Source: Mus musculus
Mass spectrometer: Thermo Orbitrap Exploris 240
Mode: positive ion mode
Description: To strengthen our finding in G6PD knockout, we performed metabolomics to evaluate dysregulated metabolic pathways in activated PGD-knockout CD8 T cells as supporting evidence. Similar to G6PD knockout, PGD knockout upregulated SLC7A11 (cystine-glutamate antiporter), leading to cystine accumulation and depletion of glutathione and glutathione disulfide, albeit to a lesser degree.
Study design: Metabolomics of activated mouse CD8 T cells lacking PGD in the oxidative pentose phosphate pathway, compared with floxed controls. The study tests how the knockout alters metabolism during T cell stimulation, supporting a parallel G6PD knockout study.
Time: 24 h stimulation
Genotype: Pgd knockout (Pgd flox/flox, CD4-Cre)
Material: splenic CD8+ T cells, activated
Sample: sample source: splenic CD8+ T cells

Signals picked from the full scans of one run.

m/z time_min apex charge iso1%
593.159 2.35 9.5e4 - -
357.301 2.35 9.5e4 - -
513.350 2.35 9.3e4 - -
566.440 2.35 9.0e4 - -
854.210 2.35 8.8e4 - -
589.328 2.35 8.8e4 - -
613.167 2.35 7.9e4 - -
647.460 2.35 7.8e4 - -
478.353 2.35 7.5e4 - -
610.184 2.35 6.3e4 - -
398.363 2.36 6.9e5 1 22
354.373 2.36 6.4e5 1 20
368.389 2.36 5.1e5 1 27
370.332 2.36 4.7e5 - -
519.140 2.36 4.4e5 1 36
402.373 2.36 4.3e5 1 28
313.274 2.36 4.2e5 - -
374.342 2.36 4.1e5 1 27
429.373 2.36 3.9e5 1 31
365.339 2.36 3.7e5 - -
473.318 2.36 3.4e5 1 22
403.233 2.36 3.3e5 - -
366.323 2.36 3.0e5 - -
998.760 2.36 2.8e5 - -
396.384 2.36 2.2e5 - -
480.368 2.36 2.1e5 - -
505.447 2.36 1.8e5 - -
405.264 2.36 1.6e5 - -
330.301 2.36 1.6e5 - -
452.483 2.36 1.5e5 - -
457.287 2.36 1.4e5 - -
421.366 2.36 1.3e5 - -
474.313 2.36 1.3e5 - -
630.178 2.36 1.3e5 - -
316.284 2.36 1.1e5 - -
409.179 2.36 1.1e5 - -
713.424 2.36 1.1e5 - -
595.138 2.36 1.0e5 - -
386.342 2.36 1.0e5 - -
392.301 2.36 9.2e4 - -
414.374 2.36 8.8e4 - -
456.369 2.36 8.4e4 - -
395.389 2.36 8.2e4 - -
780.193 2.36 8.2e4 - -
708.294 2.36 8.2e4 - -
447.384 2.36 7.6e4 - -
523.471 2.36 7.5e4 - -
442.405 2.36 6.0e4 - -
438.468 2.36 6.0e4 - -
473.282 2.36 5.8e4 - -
508.189 2.38 5.0e5 1 35
297.279 2.38 3.9e5 - -
285.242 2.38 3.8e5 - -
484.255 2.38 3.5e5 1 32
446.400 2.38 3.3e5 1 30
391.298 2.38 3.2e5 1 31
368.353 2.38 3.1e5 - -
423.381 2.38 2.6e5 - -
463.449 2.38 2.2e5 - -
440.411 2.38 2.0e5 - -
406.139 2.38 2.0e5 - -
382.369 2.38 2.0e5 - -
353.342 2.38 1.9e5 - -
280.263 2.38 1.8e5 - -
323.293 2.38 1.7e5 - -
356.316 2.38 1.4e5 - -
360.326 2.38 1.4e5 - -
227.657 2.38 1.3e5 - -
299.062 2.38 1.1e5 - -
303.232 2.38 9.8e4 - -
223.061 2.38 9.2e4 - -
974.774 2.38 9.2e4 - -
412.379 2.38 9.1e4 - -
364.358 2.38 8.6e4 - -
318.316 2.38 8.2e4 - -
468.442 2.38 7.2e4 - -
274.217 2.39 7.1e5 1 14
506.455 2.39 5.2e5 1 26
311.295 2.39 4.1e5 - -
205.086 2.39 3.6e5 - -
283.263 2.39 2.9e5 - -
450.205 2.39 2.3e5 - -
441.322 2.39 2.1e5 - -
414.228 2.39 2.1e5 - -
574.320 2.39 1.9e5 - -
521.119 2.39 1.7e5 - -
370.369 2.39 1.7e5 - -
342.301 2.39 1.5e5 - -
276.268 2.39 1.4e5 - -
335.107 2.39 1.2e5 - -
314.269 2.39 1.2e5 - -
304.300 2.39 1.2e5 - -
290.284 2.39 1.2e5 - -
241.074 2.39 1.1e5 - -
361.223 2.39 1.1e5 - -
339.290 2.39 1.0e5 - -
328.285 2.39 9.6e4 - -
383.331 2.39 9.3e4 - -
334.297 2.39 8.6e4 - -
663.426 2.39 8.5e4 - -
